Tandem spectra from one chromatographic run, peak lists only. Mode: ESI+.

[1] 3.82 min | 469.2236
m/z 353.244 (I 100)  m/z 355.259 (I 84)  m/z 133.085 (I 57)  m/z 371.253 (I 56)  m/z 335.234 (I 51)  m/z 351.230 (I 40)  m/z 89.059 (I 37)  m/z 341.246 (I 33)  m/z 354.247 (I 30)  m/z 177.111 (I 30)

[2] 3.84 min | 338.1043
m/z 338.103 (I 100)  m/z 336.183 (I 83)  m/z 335.181 (I 42)  m/z 105.032 (I 40)  m/z 145.099 (I 38)  m/z 321.169 (I 32)  m/z 159.115 (I 30)  m/z 321.208 (I 30)  m/z 215.021 (I 28)  m/z 85.067 (I 28)

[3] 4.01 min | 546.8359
m/z 337.101 (I 100)  m/z 338.104 (I 16)  m/z 233.078 (I 12)  m/z 133.085 (I 9)  m/z 89.061 (I 5)  m/z 177.110 (I 5)  m/z 365.134 (I 5)  m/z 339.108 (I 4)  m/z 253.189 (I 4)  m/z 545.274 (I 3)

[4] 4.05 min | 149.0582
m/z 105.035 (I 100)  m/z 95.049 (I 32)  m/z 77.039 (I 19)  m/z 149.059 (I 18)  m/z 106.038 (I 13)  m/z 99.004 (I 3)

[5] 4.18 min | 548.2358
m/z 450.270 (I 100)  m/z 337.100 (I 43)  m/z 548.235 (I 36)  m/z 451.272 (I 31)  m/z 468.280 (I 27)  m/z 469.283 (I 10)  m/z 338.104 (I 8)  m/z 233.076 (I 7)  m/z 452.277 (I 4)  m/z 404.263 (I 2)

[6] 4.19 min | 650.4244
m/z 337.100 (I 100)  m/z 338.105 (I 16)  m/z 133.085 (I 13)  m/z 89.059 (I 7)  m/z 131.105 (I 6)  m/z 177.110 (I 4)  m/z 650.424 (I 4)  m/z 633.400 (I 4)  m/z 175.131 (I 3)  m/z 87.081 (I 3)

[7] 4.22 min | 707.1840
m/z 707.183 (I 100)  m/z 365.133 (I 11)  m/z 177.112 (I 7)  m/z 133.082 (I 4)  m/z 89.060 (I 4)  m/z 366.134 (I 4)  m/z 393.212 (I 3)  m/z 221.136 (I 3)  m/z 365.188 (I 3)  m/z 556.259 (I 3)

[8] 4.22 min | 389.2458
m/z 389.246 (I 100)  m/z 235.089 (I 7)  m/z 155.107 (I 5)  m/z 217.077 (I 4)  m/z 149.059 (I 4)  m/z 387.228 (I 3)  m/z 387.261 (I 3)  m/z 247.080 (I 3)  m/z 387.166 (I 3)  m/z 375.206 (I 2)

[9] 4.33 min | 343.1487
m/z 105.033 (I 100)  m/z 163.073 (I 88)  m/z 149.094 (I 16)  m/z 123.079 (I 13)  m/z 131.084 (I 12)  m/z 106.035 (I 11)  m/z 193.158 (I 11)  m/z 107.086 (I 9)  m/z 95.087 (I 8)  m/z 109.100 (I 8)

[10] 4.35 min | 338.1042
m/z 336.179 (I 100)  m/z 338.104 (I 62)  m/z 107.085 (I 38)  m/z 335.176 (I 37)  m/z 167.067 (I 20)  m/z 161.132 (I 19)  m/z 289.094 (I 18)  m/z 306.206 (I 18)  m/z 175.106 (I 16)

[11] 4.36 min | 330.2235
m/z 149.058 (I 100)  m/z 105.033 (I 26)  m/z 209.114 (I 11)  m/z 150.062 (I 6)  m/z 125.059 (I 3)  m/z 127.110 (I 2)

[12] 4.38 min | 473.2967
m/z 391.269 (I 100)  m/z 455.284 (I 56)  m/z 392.273 (I 36)  m/z 456.287 (I 25)  m/z 409.281 (I 23)  m/z 364.254 (I 14)  m/z 471.211 (I 14)  m/z 291.109 (I 13)  m/z 410.284 (I 9)  m/z 273.101 (I 8)

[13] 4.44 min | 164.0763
m/z 105.034 (I 100)  m/z 95.048 (I 33)  m/z 77.039 (I 21)  m/z 106.037 (I 5)

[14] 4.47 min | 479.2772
m/z 479.277 (I 100)  m/z 133.100 (I 65)  m/z 351.159 (I 38)  m/z 477.267 (I 35)  m/z 255.209 (I 33)  m/z 145.098 (I 31)  m/z 253.193 (I 30)  m/z 283.236 (I 28)  m/z 159.115 (I 26)  m/z 381.310 (I 25)

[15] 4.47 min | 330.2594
m/z 149.058 (I 100)  m/z 105.033 (I 24)  m/z 184.131 (I 14)  m/z 166.122 (I 4)  m/z 158.153 (I 4)  m/z 150.062 (I 4)  m/z 144.137 (I 3)  m/z 93.071 (I 2)

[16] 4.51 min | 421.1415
m/z 421.141 (I 100)  m/z 419.236 (I 20)  m/z 180.989 (I 11)  m/z 152.992 (I 7)  m/z 149.130 (I 7)  m/z 229.142 (I 7)  m/z 109.100 (I 5)  m/z 155.106 (I 5)  m/z 97.104 (I 5)  m/z 105.074 (I 4)

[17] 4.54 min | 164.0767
m/z 105.034 (I 100)  m/z 95.049 (I 28)  m/z 77.039 (I 19)  m/z 106.037 (I 8)

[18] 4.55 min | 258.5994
m/z 105.032 (I 100)  m/z 163.073 (I 37)  m/z 215.020 (I 36)  m/z 197.010 (I 20)  m/z 178.999 (I 13)  m/z 106.037 (I 9)  m/z 164.077 (I 6)  m/z 160.990 (I 5)  m/z 95.048 (I 5)  m/z 233.028 (I 3)

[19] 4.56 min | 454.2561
m/z 253.192 (I 100)  m/z 279.207 (I 93)  m/z 297.217 (I 51)  m/z 159.115 (I 29)  m/z 186.055 (I 26)  m/z 280.210 (I 24)  m/z 211.145 (I 22)  m/z 254.195 (I 20)  m/z 145.100 (I 16)  m/z 171.115 (I 16)

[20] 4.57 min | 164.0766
m/z 105.034 (I 100)  m/z 95.049 (I 28)  m/z 77.039 (I 16)  m/z 106.037 (I 8)  m/z 96.052 (I 2)

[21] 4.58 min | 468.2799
m/z 468.280 (I 100)  m/z 261.106 (I 14)  m/z 371.254 (I 4)  m/z 422.274 (I 4)  m/z 233.074 (I 3)  m/z 465.238 (I 3)  m/z 159.118 (I 2)  m/z 175.108 (I 2)  m/z 251.124 (I 2)  m/z 420.258 (I 2)

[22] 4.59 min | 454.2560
m/z 253.191 (I 100)  m/z 279.207 (I 98)  m/z 297.217 (I 48)  m/z 159.114 (I 27)  m/z 254.195 (I 23)  m/z 186.056 (I 22)  m/z 280.211 (I 22)  m/z 211.144 (I 18)  m/z 171.115 (I 18)  m/z 147.115 (I 15)

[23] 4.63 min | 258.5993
m/z 105.033 (I 100)  m/z 215.020 (I 100)  m/z 197.009 (I 69)  m/z 178.999 (I 39)  m/z 163.073 (I 39)  m/z 160.988 (I 17)  m/z 106.036 (I 10)  m/z 216.024 (I 9)  m/z 191.056 (I 7)  m/z 233.029 (I 5)

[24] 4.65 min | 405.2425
m/z 217.140 (I 100)  m/z 245.135 (I 99)  m/z 125.094 (I 97)  m/z 189.109 (I 56)  m/z 97.101 (I 52)  m/z 227.126 (I 47)  m/z 171.099 (I 32)  m/z 107.084 (I 21)  m/z 387.239 (I 20)  m/z 153.090 (I 18)

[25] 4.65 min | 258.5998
m/z 105.033 (I 100)  m/z 215.020 (I 48)  m/z 163.072 (I 32)  m/z 197.009 (I 25)  m/z 179.000 (I 15)  m/z 106.036 (I 11)  m/z 164.078 (I 6)  m/z 160.988 (I 4)  m/z 59.052 (I 3)  m/z 149.012 (I 3)

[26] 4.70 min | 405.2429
m/z 125.094 (I 100)  m/z 245.136 (I 76)  m/z 227.125 (I 69)  m/z 189.109 (I 66)  m/z 217.139 (I 56)  m/z 387.234 (I 53)  m/z 97.101 (I 49)  m/z 171.098 (I 41)  m/z 107.085 (I 25)  m/z 83.086 (I 19)

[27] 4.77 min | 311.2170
m/z 149.058 (I 100)  m/z 105.033 (I 35)  m/z 143.070 (I 11)  m/z 99.044 (I 9)  m/z 105.070 (I 6)  m/z 95.084 (I 5)  m/z 123.078 (I 5)  m/z 131.084 (I 4)  m/z 79.055 (I 4)  m/z 147.115 (I 4)

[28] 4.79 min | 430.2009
m/z 227.124 (I 100)  m/z 245.135 (I 88)  m/z 149.058 (I 83)  m/z 125.095 (I 67)  m/z 235.130 (I 66)  m/z 189.109 (I 57)  m/z 175.110 (I 39)  m/z 171.098 (I 35)  m/z 97.100 (I 31)  m/z 133.099 (I 14)

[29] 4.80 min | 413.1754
m/z 125.095 (I 100)  m/z 149.057 (I 66)  m/z 97.101 (I 60)  m/z 227.124 (I 51)  m/z 189.109 (I 47)  m/z 171.100 (I 35)  m/z 107.085 (I 22)  m/z 135.078 (I 17)  m/z 117.069 (I 12)  m/z 133.100 (I 11)

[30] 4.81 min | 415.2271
m/z 125.094 (I 100)  m/z 97.100 (I 77)  m/z 189.109 (I 51)  m/z 415.226 (I 39)  m/z 171.099 (I 34)  m/z 227.126 (I 30)  m/z 83.085 (I 26)  m/z 107.085 (I 26)  m/z 149.057 (I 25)  m/z 135.079 (I 13)

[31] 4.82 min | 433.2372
m/z 245.135 (I 100)  m/z 227.124 (I 91)  m/z 125.094 (I 64)  m/z 189.109 (I 55)  m/z 171.099 (I 28)  m/z 97.100 (I 26)  m/z 415.228 (I 12)  m/z 246.139 (I 11)  m/z 153.089 (I 10)  m/z 228.128 (I 10)

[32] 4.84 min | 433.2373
m/z 227.124 (I 100)  m/z 245.135 (I 84)  m/z 125.094 (I 68)  m/z 189.110 (I 64)  m/z 171.098 (I 33)  m/z 97.101 (I 30)  m/z 415.228 (I 15)  m/z 397.215 (I 13)  m/z 246.139 (I 12)  m/z 228.128 (I 11)

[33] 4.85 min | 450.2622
m/z 227.124 (I 100)  m/z 245.135 (I 54)  m/z 189.109 (I 37)  m/z 125.094 (I 32)  m/z 415.229 (I 31)  m/z 171.099 (I 23)  m/z 397.215 (I 19)  m/z 97.101 (I 13)  m/z 246.139 (I 12)  m/z 228.129 (I 12)

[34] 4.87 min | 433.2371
m/z 227.124 (I 100)  m/z 125.094 (I 54)  m/z 245.135 (I 52)  m/z 189.109 (I 39)  m/z 171.099 (I 25)  m/z 97.100 (I 21)  m/z 415.228 (I 18)  m/z 228.128 (I 12)  m/z 397.218 (I 12)  m/z 153.089 (I 6)

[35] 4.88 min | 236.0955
m/z 227.056 (I 100)  m/z 105.032 (I 85)  m/z 189.041 (I 80)  m/z 207.049 (I 40)  m/z 171.032 (I 29)  m/z 209.042 (I 28)  m/z 201.039 (I 25)  m/z 193.035 (I 24)  m/z 183.031 (I 21)  m/z 149.010 (I 21)

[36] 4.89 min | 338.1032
m/z 338.104 (I 100)  m/z 151.071 (I 47)  m/z 165.090 (I 40)  m/z 336.248 (I 39)  m/z 191.056 (I 38)  m/z 263.077 (I 38)  m/z 95.085 (I 34)  m/z 207.137 (I 34)  m/z 336.190 (I 32)  m/z 318.242 (I 31)

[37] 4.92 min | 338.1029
m/z 338.101 (I 100)  m/z 105.031 (I 45)  m/z 336.212 (I 38)  m/z 107.083 (I 32)  m/z 163.070 (I 31)  m/z 135.117 (I 28)  m/z 243.072 (I 25)  m/z 179.103 (I 24)  m/z 91.054 (I 21)  m/z 149.057 (I 21)

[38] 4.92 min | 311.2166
m/z 149.057 (I 100)  m/z 105.032 (I 53)  m/z 293.205 (I 13)  m/z 163.108 (I 12)  m/z 193.120 (I 11)  m/z 109.099 (I 11)  m/z 119.084 (I 10)  m/z 125.094 (I 10)  m/z 149.094 (I 10)  m/z 121.101 (I 9)

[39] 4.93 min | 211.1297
m/z 105.033 (I 100)  m/z 149.058 (I 54)  m/z 77.038 (I 12)  m/z 81.034 (I 6)  m/z 81.071 (I 6)  m/z 150.062 (I 6)  m/z 131.081 (I 5)  m/z 83.050 (I 5)  m/z 95.050 (I 4)  m/z 105.069 (I 4)

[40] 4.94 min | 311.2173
m/z 149.057 (I 100)  m/z 105.033 (I 56)  m/z 293.205 (I 24)  m/z 107.085 (I 15)  m/z 93.070 (I 14)  m/z 81.070 (I 13)  m/z 95.084 (I 13)  m/z 151.109 (I 13)  m/z 109.099 (I 11)  m/z 119.083 (I 10)

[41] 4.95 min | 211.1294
m/z 105.032 (I 100)  m/z 149.057 (I 50)  m/z 95.049 (I 20)  m/z 91.053 (I 7)  m/z 149.037 (I 7)  m/z 79.049 (I 6)  m/z 77.041 (I 5)

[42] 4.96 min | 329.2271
m/z 149.057 (I 100)  m/z 105.032 (I 27)  m/z 293.206 (I 16)  m/z 109.100 (I 13)  m/z 157.120 (I 13)  m/z 139.110 (I 12)  m/z 193.119 (I 11)  m/z 125.095 (I 8)  m/z 155.105 (I 7)  m/z 211.129 (I 7)

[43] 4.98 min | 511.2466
m/z 511.244 (I 100)  m/z 509.263 (I 10)  m/z 267.114 (I 3)  m/z 159.115 (I 3)  m/z 351.162 (I 3)  m/z 199.142 (I 3)  m/z 253.188 (I 3)  m/z 107.084 (I 3)  m/z 109.100 (I 3)  m/z 175.146 (I 2)

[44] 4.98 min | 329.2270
m/z 149.058 (I 100)  m/z 211.129 (I 27)  m/z 105.033 (I 26)  m/z 193.120 (I 22)  m/z 293.208 (I 20)  m/z 125.095 (I 11)  m/z 147.114 (I 8)  m/z 95.048 (I 8)  m/z 121.099 (I 7)  m/z 119.084 (I 7)

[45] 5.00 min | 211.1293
m/z 105.033 (I 100)  m/z 149.058 (I 59)  m/z 105.070 (I 22)  m/z 95.049 (I 15)  m/z 79.053 (I 14)  m/z 91.051 (I 9)  m/z 106.036 (I 9)  m/z 83.050 (I 7)  m/z 81.034 (I 6)  m/z 77.037 (I 6)

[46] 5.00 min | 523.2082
m/z 523.208 (I 100)  m/z 463.187 (I 72)  m/z 403.170 (I 34)  m/z 475.196 (I 22)  m/z 464.186 (I 22)  m/z 521.312 (I 19)  m/z 117.068 (I 18)  m/z 283.125 (I 17)  m/z 201.124 (I 16)  m/z 521.272 (I 15)

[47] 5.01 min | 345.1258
m/z 163.073 (I 100)  m/z 105.032 (I 81)  m/z 106.037 (I 16)  m/z 179.069 (I 14)  m/z 149.058 (I 14)  m/z 345.127 (I 13)  m/z 293.208 (I 11)  m/z 135.042 (I 10)  m/z 111.079 (I 9)  m/z 193.119 (I 8)

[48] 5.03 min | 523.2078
m/z 523.208 (I 100)  m/z 463.187 (I 67)  m/z 403.166 (I 33)  m/z 464.189 (I 19)  m/z 521.308 (I 16)  m/z 343.148 (I 16)  m/z 201.125 (I 15)  m/z 283.128 (I 11)  m/z 117.069 (I 11)  m/z 475.196 (I 11)

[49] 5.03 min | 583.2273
m/z 583.229 (I 100)  m/z 523.208 (I 74)  m/z 463.188 (I 41)  m/z 201.125 (I 26)  m/z 403.166 (I 21)  m/z 143.083 (I 20)  m/z 524.213 (I 18)  m/z 343.148 (I 17)  m/z 464.190 (I 12)  m/z 159.114 (I 11)

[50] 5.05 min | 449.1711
m/z 449.171 (I 100)  m/z 333.089 (I 27)  m/z 139.111 (I 6)  m/z 245.134 (I 5)  m/z 259.151 (I 5)  m/z 241.140 (I 5)  m/z 203.124 (I 5)  m/z 125.094 (I 5)  m/z 227.126 (I 5)  m/z 447.228 (I 4)

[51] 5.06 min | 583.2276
m/z 583.228 (I 100)  m/z 523.208 (I 69)  m/z 463.186 (I 43)  m/z 201.124 (I 29)  m/z 143.083 (I 24)  m/z 403.168 (I 24)  m/z 524.215 (I 18)  m/z 343.147 (I 14)  m/z 159.115 (I 11)  m/z 464.190 (I 10)

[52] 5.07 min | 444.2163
m/z 149.057 (I 100)  m/z 125.095 (I 22)  m/z 259.152 (I 21)  m/z 105.032 (I 16)  m/z 227.126 (I 15)  m/z 241.140 (I 14)  m/z 159.064 (I 14)  m/z 253.139 (I 12)  m/z 203.127 (I 12)  m/z 333.091 (I 11)

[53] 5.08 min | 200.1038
m/z 109.051 (I 100)  m/z 200.104 (I 23)  m/z 108.043 (I 16)  m/z 107.071 (I 15)  m/z 106.064 (I 14)  m/z 185.080 (I 6)  m/z 80.049 (I 5)  m/z 110.053 (I 5)  m/z 184.075 (I 2)

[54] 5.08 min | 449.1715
m/z 449.171 (I 100)  m/z 333.090 (I 22)  m/z 447.228 (I 6)  m/z 229.065 (I 6)  m/z 241.136 (I 6)  m/z 447.277 (I 6)  m/z 125.093 (I 5)  m/z 227.126 (I 4)  m/z 139.109 (I 4)  m/z 334.093 (I 4)

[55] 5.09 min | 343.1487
m/z 163.073 (I 100)  m/z 105.032 (I 87)  m/z 135.118 (I 11)  m/z 106.035 (I 11)  m/z 121.101 (I 9)  m/z 149.059 (I 9)  m/z 145.098 (I 8)  m/z 163.111 (I 8)  m/z 164.074 (I 7)  m/z 93.070 (I 7)

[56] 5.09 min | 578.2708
m/z 337.099 (I 100)  m/z 201.124 (I 44)  m/z 261.105 (I 44)  m/z 338.101 (I 25)  m/z 143.083 (I 23)  m/z 365.132 (I 22)  m/z 523.207 (I 20)  m/z 183.115 (I 19)  m/z 261.143 (I 15)  m/z 159.115 (I 15)

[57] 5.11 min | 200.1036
m/z 109.051 (I 100)  m/z 200.104 (I 36)  m/z 108.043 (I 21)  m/z 107.072 (I 16)  m/z 106.063 (I 13)  m/z 185.082 (I 10)  m/z 80.049 (I 7)  m/z 198.087 (I 6)  m/z 110.053 (I 4)  m/z 155.082 (I 4)

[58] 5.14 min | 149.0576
m/z 105.033 (I 100)  m/z 95.048 (I 29)  m/z 77.038 (I 21)  m/z 149.058 (I 20)  m/z 106.034 (I 8)  m/z 78.041 (I 3)  m/z 96.047 (I 3)

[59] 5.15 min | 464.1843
m/z 149.057 (I 100)  m/z 149.021 (I 29)  m/z 105.033 (I 12)  m/z 150.062 (I 10)  m/z 193.082 (I 7)  m/z 150.025 (I 4)  m/z 227.124 (I 3)  m/z 233.078 (I 3)  m/z 89.059 (I 3)  m/z 381.088 (I 2)

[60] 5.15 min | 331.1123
m/z 149.058 (I 100)  m/z 121.027 (I 73)  m/z 165.052 (I 72)  m/z 105.033 (I 30)  m/z 150.060 (I 9)  m/z 122.030 (I 6)  m/z 166.055 (I 5)

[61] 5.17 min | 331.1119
m/z 149.057 (I 100)  m/z 165.052 (I 34)  m/z 121.026 (I 34)  m/z 105.032 (I 26)  m/z 150.062 (I 9)  m/z 166.055 (I 3)

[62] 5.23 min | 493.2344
m/z 493.234 (I 100)  m/z 249.105 (I 58)  m/z 305.133 (I 23)  m/z 491.289 (I 14)  m/z 491.255 (I 11)  m/z 392.288 (I 10)  m/z 245.133 (I 8)  m/z 250.107 (I 6)  m/z 306.132 (I 6)  m/z 227.125 (I 5)

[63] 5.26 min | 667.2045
m/z 337.099 (I 100)  m/z 353.094 (I 78)  m/z 609.241 (I 41)  m/z 549.221 (I 19)  m/z 338.104 (I 19)  m/z 354.097 (I 18)  m/z 227.140 (I 17)  m/z 335.213 (I 11)  m/z 169.098 (I 10)  m/z 489.203 (I 9)

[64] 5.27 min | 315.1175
m/z 149.058 (I 100)  m/z 105.032 (I 39)  m/z 150.061 (I 13)  m/z 106.037 (I 3)  m/z 93.069 (I 2)

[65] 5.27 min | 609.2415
m/z 609.243 (I 100)  m/z 549.222 (I 77)  m/z 489.202 (I 32)  m/z 227.140 (I 27)  m/z 550.219 (I 21)  m/z 429.180 (I 19)  m/z 309.140 (I 14)  m/z 143.083 (I 13)  m/z 369.164 (I 11)  m/z 337.098 (I 9)

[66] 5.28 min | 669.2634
m/z 669.262 (I 100)  m/z 609.243 (I 58)  m/z 337.099 (I 33)  m/z 549.223 (I 25)  m/z 353.093 (I 24)  m/z 610.247 (I 22)  m/z 227.139 (I 17)  m/z 489.201 (I 13)  m/z 353.189 (I 11)  m/z 169.099 (I 10)

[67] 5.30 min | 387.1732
m/z 105.068 (I 100)  m/z 121.063 (I 15)  m/z 106.072 (I 10)  m/z 93.068 (I 9)  m/z 119.048 (I 3)  m/z 103.054 (I 3)  m/z 83.049 (I 2)  m/z 147.063 (I 2)

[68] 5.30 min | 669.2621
m/z 669.262 (I 100)  m/z 609.243 (I 62)  m/z 549.221 (I 34)  m/z 227.139 (I 27)  m/z 610.245 (I 20)  m/z 489.200 (I 15)  m/z 169.097 (I 12)  m/z 429.182 (I 10)  m/z 550.225 (I 10)  m/z 369.161 (I 9)

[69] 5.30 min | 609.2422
m/z 609.242 (I 100)  m/z 549.221 (I 75)  m/z 489.202 (I 32)  m/z 227.139 (I 28)  m/z 550.226 (I 19)  m/z 143.083 (I 16)  m/z 148.074 (I 15)  m/z 429.182 (I 15)  m/z 271.105 (I 14)  m/z 369.162 (I 12)

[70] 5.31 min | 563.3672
m/z 563.365 (I 100)  m/z 561.332 (I 9)  m/z 227.122 (I 5)  m/z 286.093 (I 4)  m/z 105.068 (I 3)  m/z 415.225 (I 3)  m/z 228.124 (I 2)  m/z 125.093 (I 2)  m/z 189.109 (I 2)  m/z 373.180 (I 2)

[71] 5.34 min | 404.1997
m/z 105.069 (I 100)  m/z 121.063 (I 91)  m/z 93.070 (I 22)  m/z 129.053 (I 13)  m/z 111.043 (I 11)  m/z 147.062 (I 9)  m/z 83.048 (I 8)  m/z 106.072 (I 7)  m/z 122.067 (I 6)  m/z 267.118 (I 4)

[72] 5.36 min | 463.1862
m/z 463.186 (I 100)  m/z 347.103 (I 23)  m/z 126.020 (I 11)  m/z 208.060 (I 8)  m/z 201.160 (I 6)  m/z 175.146 (I 6)  m/z 161.130 (I 6)  m/z 339.262 (I 5)  m/z 149.129 (I 4)  m/z 215.178 (I 4)

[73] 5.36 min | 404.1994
m/z 105.068 (I 100)  m/z 121.063 (I 68)  m/z 93.069 (I 20)  m/z 129.054 (I 14)  m/z 119.048 (I 8)  m/z 147.061 (I 8)  m/z 106.072 (I 7)  m/z 229.140 (I 6)  m/z 69.035 (I 6)  m/z 383.172 (I 6)

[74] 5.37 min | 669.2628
m/z 669.262 (I 100)  m/z 609.241 (I 59)  m/z 549.223 (I 34)  m/z 610.248 (I 22)  m/z 489.200 (I 19)  m/z 227.140 (I 15)  m/z 429.179 (I 11)  m/z 169.098 (I 10)  m/z 550.226 (I 10)  m/z 337.099 (I 10)

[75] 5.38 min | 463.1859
m/z 463.186 (I 100)  m/z 347.103 (I 16)  m/z 126.019 (I 10)  m/z 243.078 (I 8)  m/z 135.114 (I 6)  m/z 161.129 (I 5)  m/z 175.145 (I 5)  m/z 149.129 (I 5)  m/z 201.160 (I 4)  m/z 245.136 (I 4)

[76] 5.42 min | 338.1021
m/z 338.103 (I 100)  m/z 105.031 (I 48)  m/z 149.057 (I 33)  m/z 179.107 (I 33)  m/z 81.069 (I 31)  m/z 107.084 (I 27)  m/z 147.114 (I 22)  m/z 137.093 (I 22)  m/z 336.217 (I 22)

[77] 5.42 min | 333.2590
m/z 149.057 (I 100)  m/z 105.032 (I 29)  m/z 150.061 (I 12)  m/z 95.086 (I 6)  m/z 121.099 (I 4)  m/z 133.100 (I 4)  m/z 279.227 (I 4)  m/z 219.050 (I 3)  m/z 81.071 (I 3)  m/z 107.083 (I 3)

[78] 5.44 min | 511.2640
m/z 255.207 (I 100)  m/z 161.131 (I 52)  m/z 147.114 (I 44)  m/z 149.129 (I 40)  m/z 159.114 (I 37)  m/z 256.208 (I 30)  m/z 145.098 (I 29)  m/z 395.288 (I 28)  m/z 293.221 (I 24)  m/z 199.144 (I 23)

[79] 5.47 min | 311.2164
m/z 149.057 (I 100)  m/z 105.032 (I 43)  m/z 119.048 (I 25)  m/z 131.082 (I 19)  m/z 105.069 (I 16)  m/z 121.100 (I 15)  m/z 275.198 (I 14)  m/z 95.084 (I 12)  m/z 93.069 (I 12)  m/z 107.085 (I 11)

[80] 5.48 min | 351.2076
m/z 351.209 (I 100)  m/z 349.191 (I 13)  m/z 223.087 (I 13)  m/z 99.046 (I 10)  m/z 335.184 (I 10)  m/z 133.099 (I 8)  m/z 247.082 (I 8)  m/z 349.163 (I 7)  m/z 81.069 (I 7)  m/z 107.084 (I 6)

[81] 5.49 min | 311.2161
m/z 149.057 (I 100)  m/z 105.032 (I 37)  m/z 119.046 (I 19)  m/z 159.113 (I 14)  m/z 109.100 (I 11)  m/z 121.098 (I 9)  m/z 91.054 (I 8)  m/z 157.099 (I 8)  m/z 131.082 (I 8)  m/z 133.098 (I 7)

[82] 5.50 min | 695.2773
m/z 695.276 (I 100)  m/z 635.257 (I 40)  m/z 253.154 (I 20)  m/z 575.235 (I 17)  m/z 636.262 (I 14)  m/z 351.210 (I 13)  m/z 515.217 (I 7)  m/z 576.244 (I 6)  m/z 381.181 (I 6)  m/z 395.178 (I 5)

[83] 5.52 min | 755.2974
m/z 755.296 (I 100)  m/z 695.277 (I 40)  m/z 635.255 (I 17)  m/z 696.279 (I 15)  m/z 253.154 (I 10)  m/z 575.237 (I 9)  m/z 313.174 (I 7)  m/z 636.257 (I 6)  m/z 515.218 (I 5)  m/z 254.157 (I 4)

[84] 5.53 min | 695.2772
m/z 695.277 (I 100)  m/z 635.256 (I 43)  m/z 253.154 (I 19)  m/z 575.237 (I 15)  m/z 636.261 (I 13)  m/z 515.215 (I 10)  m/z 576.238 (I 9)  m/z 409.153 (I 8)  m/z 455.197 (I 7)  m/z 337.095 (I 5)

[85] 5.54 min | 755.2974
m/z 755.297 (I 100)  m/z 695.278 (I 48)  m/z 635.258 (I 24)  m/z 696.280 (I 21)  m/z 253.154 (I 14)  m/z 575.237 (I 12)  m/z 636.262 (I 9)  m/z 313.174 (I 8)  m/z 515.213 (I 8)  m/z 195.113 (I 7)

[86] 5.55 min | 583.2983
m/z 583.299 (I 100)  m/z 581.317 (I 18)  m/z 409.210 (I 17)  m/z 395.198 (I 15)  m/z 423.190 (I 8)  m/z 539.261 (I 8)  m/z 227.125 (I 7)  m/z 484.275 (I 7)  m/z 337.100 (I 6)  m/z 580.352 (I 5)

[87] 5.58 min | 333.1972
m/z 149.057 (I 100)  m/z 105.032 (I 28)  m/z 150.060 (I 12)  m/z 95.085 (I 3)  m/z 133.100 (I 3)  m/z 109.098 (I 2)  m/z 97.100 (I 2)  m/z 333.196 (I 2)  m/z 79.054 (I 2)  m/z 245.064 (I 2)

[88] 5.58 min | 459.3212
m/z 459.322 (I 100)  m/z 457.309 (I 11)  m/z 457.260 (I 5)  m/z 121.101 (I 5)  m/z 95.084 (I 4)  m/z 147.114 (I 4)  m/z 159.113 (I 4)  m/z 111.079 (I 3)  m/z 259.085 (I 3)

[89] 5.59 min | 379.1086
m/z 379.109 (I 100)  m/z 149.059 (I 14)  m/z 153.091 (I 7)  m/z 215.123 (I 5)  m/z 147.112 (I 5)  m/z 81.069 (I 5)  m/z 105.031 (I 4)  m/z 163.105 (I 4)  m/z 161.126 (I 4)  m/z 377.224 (I 4)

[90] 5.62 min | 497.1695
m/z 497.170 (I 100)  m/z 381.086 (I 10)  m/z 233.074 (I 8)  m/z 382.091 (I 2)  m/z 261.108 (I 2)  m/z 234.078 (I 2)  m/z 157.081 (I 2)  m/z 133.084 (I 1)  m/z 495.271 (I 1)  m/z 305.095 (I 1)

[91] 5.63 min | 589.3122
m/z 227.123 (I 100)  m/z 401.210 (I 55)  m/z 383.199 (I 43)  m/z 213.108 (I 42)  m/z 189.109 (I 38)  m/z 125.094 (I 27)  m/z 415.225 (I 25)  m/z 397.215 (I 25)  m/z 571.304 (I 22)  m/z 157.083 (I 20)

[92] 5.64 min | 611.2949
m/z 611.294 (I 100)  m/z 423.191 (I 20)  m/z 437.206 (I 12)  m/z 211.090 (I 6)  m/z 424.195 (I 5)  m/z 609.312 (I 4)  m/z 227.128 (I 3)  m/z 213.105 (I 3)  m/z 438.204 (I 2)  m/z 197.074 (I 2)

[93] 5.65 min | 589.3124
m/z 227.124 (I 100)  m/z 401.209 (I 49)  m/z 383.199 (I 41)  m/z 213.108 (I 40)  m/z 125.095 (I 39)  m/z 189.109 (I 38)  m/z 171.098 (I 31)  m/z 397.215 (I 23)  m/z 415.229 (I 19)  m/z 175.094 (I 18)

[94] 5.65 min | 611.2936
m/z 611.294 (I 100)  m/z 423.190 (I 19)  m/z 437.209 (I 10)  m/z 211.089 (I 6)  m/z 424.199 (I 5)  m/z 227.122 (I 4)  m/z 438.214 (I 4)  m/z 609.304 (I 3)  m/z 197.072 (I 3)  m/z 125.094 (I 2)

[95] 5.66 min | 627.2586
m/z 624.024 (I 100)  m/z 627.254 (I 44)  m/z 227.123 (I 22)  m/z 625.026 (I 21)  m/z 439.156 (I 20)  m/z 624.293 (I 17)  m/z 457.167 (I 14)  m/z 625.306 (I 13)  m/z 337.101 (I 12)  m/z 213.108 (I 11)

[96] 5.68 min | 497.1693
m/z 497.170 (I 100)  m/z 381.087 (I 34)  m/z 233.074 (I 33)  m/z 382.090 (I 9)  m/z 234.078 (I 4)  m/z 305.093 (I 2)  m/z 383.094 (I 1)  m/z 277.061 (I 1)  m/z 157.079 (I 1)  m/z 149.055 (I 1)

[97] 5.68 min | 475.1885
m/z 149.057 (I 100)  m/z 105.032 (I 16)  m/z 163.073 (I 14)  m/z 429.333 (I 12)  m/z 473.296 (I 9)  m/z 150.062 (I 8)  m/z 149.024 (I 8)  m/z 193.084 (I 6)  m/z 361.119 (I 5)  m/z 473.256 (I 4)

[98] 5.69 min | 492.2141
m/z 149.057 (I 100)  m/z 381.088 (I 29)  m/z 233.075 (I 22)  m/z 105.033 (I 15)  m/z 163.072 (I 11)  m/z 149.022 (I 9)  m/z 150.059 (I 8)  m/z 193.083 (I 8)  m/z 277.062 (I 6)  m/z 133.100 (I 4)

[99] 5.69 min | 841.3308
m/z 841.333 (I 100)  m/z 781.311 (I 34)  m/z 721.291 (I 14)  m/z 782.314 (I 11)  m/z 722.293 (I 7)  m/z 339.188 (I 6)  m/z 279.169 (I 6)  m/z 661.272 (I 6)  m/z 601.255 (I 4)  m/z 783.319 (I 3)

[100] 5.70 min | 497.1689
m/z 497.169 (I 100)  m/z 233.073 (I 24)  m/z 381.087 (I 19)  m/z 277.063 (I 18)  m/z 382.092 (I 6)  m/z 129.049 (I 6)  m/z 234.077 (I 2)  m/z 278.066 (I 2)  m/z 375.134 (I 2)  m/z 261.106 (I 1)

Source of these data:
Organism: Homo sapiens
Acquired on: maXis
Preparation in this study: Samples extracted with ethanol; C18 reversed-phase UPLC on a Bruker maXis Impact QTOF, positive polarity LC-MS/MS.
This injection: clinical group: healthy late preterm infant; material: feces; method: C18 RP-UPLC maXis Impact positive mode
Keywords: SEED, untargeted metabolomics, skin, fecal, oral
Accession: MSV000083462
